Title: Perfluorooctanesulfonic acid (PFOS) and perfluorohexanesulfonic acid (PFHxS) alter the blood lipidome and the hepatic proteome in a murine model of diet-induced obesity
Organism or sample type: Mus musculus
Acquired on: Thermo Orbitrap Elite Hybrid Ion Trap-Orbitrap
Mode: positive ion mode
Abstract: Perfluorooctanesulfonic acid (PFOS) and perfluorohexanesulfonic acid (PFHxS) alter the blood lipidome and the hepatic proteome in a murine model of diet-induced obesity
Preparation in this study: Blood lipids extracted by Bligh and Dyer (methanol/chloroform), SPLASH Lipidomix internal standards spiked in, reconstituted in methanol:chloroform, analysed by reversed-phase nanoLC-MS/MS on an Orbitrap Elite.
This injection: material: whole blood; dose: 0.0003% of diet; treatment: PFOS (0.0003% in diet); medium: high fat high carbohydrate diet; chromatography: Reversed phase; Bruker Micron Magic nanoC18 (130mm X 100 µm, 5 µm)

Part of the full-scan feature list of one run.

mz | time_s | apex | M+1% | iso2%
508.641 | 2102 | 2.6e3 | - | -
1090.626 | 2102 | 2.5e3 | - | -
1002.574 | 2102 | 2.2e3 | - | -
851.481 | 2102 | 2.1e3 | - | -
603.381 | 2102 | 2.1e3 | - | -
520.316 | 2102 | 2.0e3 | - | -
873.463 | 2102 | 2.0e3 | - | -
757.471 | 2102 | 2.0e3 | 108 | -
652.393 | 2106 | 9.5e3 | 56 | -
674.406 | 2106 | 8.4e3 | 68 | -
649.884 | 2106 | 7.3e3 | 67 | -
696.419 | 2106 | 7.3e3 | 61 | -
693.910 | 2106 | 7.2e3 | 69 | -
616.880 | 2106 | 6.1e3 | 56 | -
682.919 | 2106 | 6.0e3 | 80 | -
652.362 | 2106 | 5.9e3 | 67 | -
718.432 | 2106 | 5.7e3 | 70 | -
715.923 | 2106 | 5.6e3 | 81 | -
674.374 | 2106 | 5.6e3 | 57 | -
669.419 | 2106 | 5.1e3 | 69 | -
481.262 | 2106 | 5.0e3 | - | -
696.387 | 2106 | 5.0e3 | 59 | -
726.945 | 2106 | 4.3e3 | 72 | -
569.313 | 2106 | 4.0e3 | - | -
663.384 | 2106 | 3.9e3 | 49 | -
571.344 | 2106 | 3.6e3 | - | -
685.397 | 2106 | 3.6e3 | - | -
718.401 | 2106 | 3.5e3 | 74 | -
760.451 | 2106 | 3.2e3 | - | -
707.409 | 2106 | 2.9e3 | - | -
740.413 | 2106 | 2.9e3 | - | -
1111.605 | 2106 | 2.7e3 | - | -
1046.600 | 2106 | 2.6e3 | - | -
748.958 | 2106 | 2.6e3 | 96 | -
729.424 | 2106 | 2.5e3 | - | -
825.466 | 2106 | 2.0e3 | - | -
507.280 | 2106 | 1.9e3 | - | -
788.482 | 2106 | 1.8e3 | - | -
413.096 | 2111 | 5.2e3 | - | -
713.446 | 2111 | 4.7e3 | 75 | -
